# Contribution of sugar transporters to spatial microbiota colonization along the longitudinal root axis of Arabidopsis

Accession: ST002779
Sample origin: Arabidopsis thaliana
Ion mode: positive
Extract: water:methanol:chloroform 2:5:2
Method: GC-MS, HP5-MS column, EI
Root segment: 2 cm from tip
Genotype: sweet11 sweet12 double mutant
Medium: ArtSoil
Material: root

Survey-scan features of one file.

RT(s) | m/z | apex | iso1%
352 | 131.1 | 5.8e4 | -
355 | 152.0 | 2.6e5 | 14
355 | 166.0 | 3.8e4 | -
355 | 122.0 | 1.4e4 | 12
356 | 167.1 | 3.2e4 | 17
357 | 207.0 | 9.3e5 | 20
357 | 73.1 | 3.0e5 | 9
357 | 295.1 | 2.9e5 | 30
357 | 191.0 | 5.0e4 | 20
357 | 279.1 | 3.3e4 | 29
357 | 193.0 | 1.9e4 | 18
357 | 247.0 | 1.7e4 | -
357 | 189.0 | 1.6e4 | -
357 | 133.0 | 1.5e4 | -
367 | 151.0 | 1.8e4 | 14
369 | 207.0 | 8.7e5 | 21
369 | 73.1 | 3.3e5 | 9
369 | 295.1 | 2.6e5 | 31
369 | 191.0 | 4.5e4 | 22
369 | 279.1 | 3.1e4 | 30
369 | 193.0 | 1.7e4 | -
369 | 133.0 | 1.5e4 | -
369 | 189.0 | 1.5e4 | -
369 | 247.0 | 1.4e4 | -
370 | 199.0 | 5.8e4 | 11
370 | 184.0 | 4.7e4 | 11
370 | 110.0 | 1.8e4 | 6
372 | 147.1 | 3.2e5 | 16
372 | 117.1 | 1.9e5 | 12
372 | 73.1 | 1.8e5 | -
372 | 190.1 | 5.8e4 | -
372 | 191.1 | 5.5e4 | 24
372 | 66.0 | 2.1e4 | -
372 | 219.1 | 2.1e4 | 20
372 | 133.0 | 1.8e4 | -
378 | 173.1 | 3.0e4 | 17
378 | 117.0 | 1.4e4 | -
381 | 147.1 | 2.6e5 | 16
381 | 73.1 | 1.3e5 | 10
381 | 177.0 | 3.1e4 | -
381 | 205.0 | 2.6e4 | 22
381 | 66.0 | 2.2e4 | -
381 | 133.0 | 1.8e4 | -
393 | 154.0 | 1.5e4 | 19
396 | 201.1 | 5.5e4 | 17
396 | 83.1 | 1.6e4 | 10
400 | 244.0 | 2.4e4 | 20
400 | 187.1 | 1.9e4 | 16
400 | 103.0 | 1.7e4 | 14
401 | 116.1 | 1.7e5 | 13
411 | 225.0 | 4.4e4 | 20
411 | 240.0 | 4.4e4 | 16
411 | 278.1 | 2.2e4 | 26
411 | 221.1 | 2.2e4 | 24
411 | 205.0 | 1.4e4 | 25
411 | 155.0 | 3.8e4 | 14
411 | 332.1 | 2.9e4 | 23
411 | 105.0 | 1.7e4 | -
411 | 110.0 | 1.5e4 | -
411 | 102.1 | 2.2e4 | -
412 | 169.1 | 4.7e4 | 11
412 | 154.1 | 4.3e4 | -
412 | 97.1 | 3.9e4 | 11
412 | 83.1 | 3.9e4 | 9
412 | 87.1 | 1.9e4 | -
412 | 82.1 | 1.7e4 | -
412 | 139.1 | 1.6e4 | -
412 | 126.0 | 1.5e4 | -
412 | 96.1 | 1.4e4 | -
415 | 281.0 | 1.4e4 | 31
416 | 83.1 | 4.3e4 | -
416 | 169.1 | 4.2e4 | 13
416 | 154.1 | 4.2e4 | 10
416 | 97.1 | 3.7e4 | 13
416 | 87.1 | 2.0e4 | -
416 | 139.1 | 1.8e4 | 18
416 | 126.1 | 1.5e4 | -
416 | 96.1 | 1.4e4 | -
416 | 82.1 | 1.4e4 | -
419 | 84.1 | 6.7e4 | 7
419 | 265.1 | 5.3e4 | 17
419 | 226.1 | 4.0e4 | 14
419 | 183.1 | 3.4e4 | -
419 | 142.1 | 1.8e4 | -
419 | 211.1 | 1.8e4 | -
420 | 73.1 | 1.8e5 | 10
420 | 66.1 | 1.6e4 | -
420 | 72.1 | 1.6e4 | -
420 | 147.1 | 2.8e5 | 16
420 | 190.1 | 1.9e4 | -
422 | 225.0 | 1.8e4 | -
422 | 110.0 | 1.5e4 | -
424 | 152.0 | 6.5e4 | 13
424 | 167.1 | 2.4e4 | 18
427 | 147.1 | 4.4e6 | 18
427 | 73.1 | 2.4e6 | 10
427 | 133.0 | 1.5e6 | 16
427 | 220.1 | 1.2e6 | 19
427 | 235.1 | 1.2e6 | 20
427 | 146.1 | 6.4e5 | -
